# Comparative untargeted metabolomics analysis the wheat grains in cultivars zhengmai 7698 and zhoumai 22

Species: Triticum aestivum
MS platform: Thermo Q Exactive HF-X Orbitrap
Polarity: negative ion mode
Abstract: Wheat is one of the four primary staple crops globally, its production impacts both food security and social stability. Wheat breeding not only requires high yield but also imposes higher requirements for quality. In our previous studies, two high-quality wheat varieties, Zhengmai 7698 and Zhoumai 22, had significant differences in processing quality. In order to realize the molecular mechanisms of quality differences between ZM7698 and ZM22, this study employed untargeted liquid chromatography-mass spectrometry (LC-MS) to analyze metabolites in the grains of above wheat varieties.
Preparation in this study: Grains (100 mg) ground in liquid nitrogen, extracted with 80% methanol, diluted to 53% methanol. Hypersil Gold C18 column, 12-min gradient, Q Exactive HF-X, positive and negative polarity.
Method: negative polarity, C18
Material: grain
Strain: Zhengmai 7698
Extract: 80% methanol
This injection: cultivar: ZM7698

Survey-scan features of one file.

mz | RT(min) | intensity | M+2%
527.0349 | 6.04 | 2.0e6 | -
193.0502 | 6.04 | 1.7e6 | -
413.0427 | 6.04 | 1.2e6 | -
329.0671 | 6.05 | 7.2e6 | -
329.1009 | 6.05 | 6.0e6 | -
509.0443 | 6.05 | 1.5e6 | -
240.9902 | 6.06 | 5.3e6 | -
317.1033 | 6.06 | 3.5e6 | -
439.2318 | 6.06 | 2.9e6 | -
401.0416 | 6.06 | 2.6e6 | -
485.3123 | 6.06 | 1.8e6 | -
185.1177 | 6.06 | 1.8e6 | -
301.1083 | 6.06 | 1.8e6 | -
391.0015 | 6.07 | 6.6e6 | -
262.9947 | 6.07 | 6.2e6 | -
387.0266 | 6.07 | 5.9e6 | -
371.0146 | 6.07 | 5.6e6 | -
303.0072 | 6.07 | 5.3e6 | -
252.9905 | 6.07 | 5.3e6 | -
415.0210 | 6.07 | 5.0e6 | -
272.9969 | 6.07 | 4.9e6 | -
255.0059 | 6.07 | 3.9e6 | -
310.9948 | 6.07 | 3.6e6 | -
385.0304 | 6.07 | 3.2e6 | -
559.3128 | 6.07 | 2.7e6 | -
325.1084 | 6.07 | 2.5e6 | -
295.0193 | 6.07 | 2.5e6 | -
354.9834 | 6.07 | 2.4e6 | -
306.9824 | 6.07 | 2.3e6 | -
284.9812 | 6.07 | 2.1e6 | -
523.0220 | 6.07 | 1.7e6 | -
735.3819 | 6.07 | 1.6e6 | -
383.0508 | 6.07 | 1.5e6 | -
411.0458 | 6.07 | 1.5e6 | -
310.9776 | 6.07 | 1.5e6 | -
505.3390 | 6.08 | 6.5e6 | -
298.9947 | 6.08 | 4.8e6 | -
365.0045 | 6.08 | 4.2e6 | -
309.0164 | 6.08 | 2.6e6 | -
159.1019 | 6.08 | 2.3e6 | -
211.0183 | 6.08 | 1.8e6 | -
486.2713 | 6.08 | 1.8e6 | -
533.0254 | 6.08 | 1.2e6 | -
289.1060 | 6.08 | 1.2e6 | -
339.1814 | 6.09 | 8.0e6 | -
551.3445 | 6.09 | 7.5e6 | -
299.0564 | 6.09 | 5.0e6 | -
339.0871 | 6.09 | 4.0e6 | -
733.3664 | 6.09 | 3.7e6 | -
228.1604 | 6.09 | 2.8e6 | -
549.3283 | 6.09 | 2.6e6 | -
691.3919 | 6.09 | 1.8e6 | -
690.3799 | 6.09 | 1.6e6 | -
175.1122 | 6.10 | 2.3e6 | -
383.0776 | 6.10 | 2.3e6 | -
401.2547 | 6.10 | 1.4e6 | -
358.9949 | 6.11 | 6.9e6 | -
171.1020 | 6.11 | 5.0e6 | -
393.1900 | 6.11 | 3.9e6 | -
369.2285 | 6.11 | 2.6e6 | -
407.0333 | 6.11 | 1.6e6 | -
307.1917 | 6.11 | 1.6e6 | -
423.0079 | 6.12 | 6.2e6 | -
401.0050 | 6.12 | 5.8e6 | -
295.0009 | 6.12 | 5.1e6 | -
399.0083 | 6.12 | 4.3e6 | -
689.3766 | 6.12 | 3.8e6 | -
408.9923 | 6.12 | 3.5e6 | -
343.0197 | 6.12 | 3.1e6 | -
361.1299 | 6.12 | 2.3e6 | -
349.0290 | 6.12 | 2.3e6 | -
341.1097 | 6.12 | 1.7e6 | -
559.0419 | 6.12 | 1.6e6 | -
405.0171 | 6.13 | 7.9e6 | -
284.9970 | 6.13 | 6.3e6 | -
323.1866 | 6.13 | 4.4e6 | -
213.1129 | 6.13 | 3.9e6 | -
367.0200 | 6.13 | 3.5e6 | -
317.0226 | 6.13 | 2.9e6 | -
481.0122 | 6.13 | 2.9e6 | -
235.0950 | 6.13 | 2.5e6 | -
433.0474 | 6.13 | 2.4e6 | -
391.1742 | 6.13 | 2.3e6 | -
417.0367 | 6.13 | 2.2e6 | -
329.0228 | 6.13 | 2.2e6 | -
169.1227 | 6.13 | 1.7e6 | -
265.1447 | 6.13 | 1.6e6 | -
373.0292 | 6.13 | 1.5e6 | -
259.1917 | 6.13 | 1.5e6 | -
656.8860 | 6.13 | 1.2e6 | -
386.9896 | 6.14 | 3.1e6 | -
269.0217 | 6.14 | 2.3e6 | -
397.0931 | 6.15 | 4.9e6 | -
209.1180 | 6.15 | 4.8e6 | -
277.1059 | 6.15 | 2.7e6 | -
416.9991 | 6.16 | 3.6e6 | -
439.0204 | 6.16 | 2.3e6 | -
312.9734 | 6.17 | 6.6e6 | -
246.9812 | 6.17 | 6.0e6 | -
326.9888 | 6.17 | 5.5e6 | -
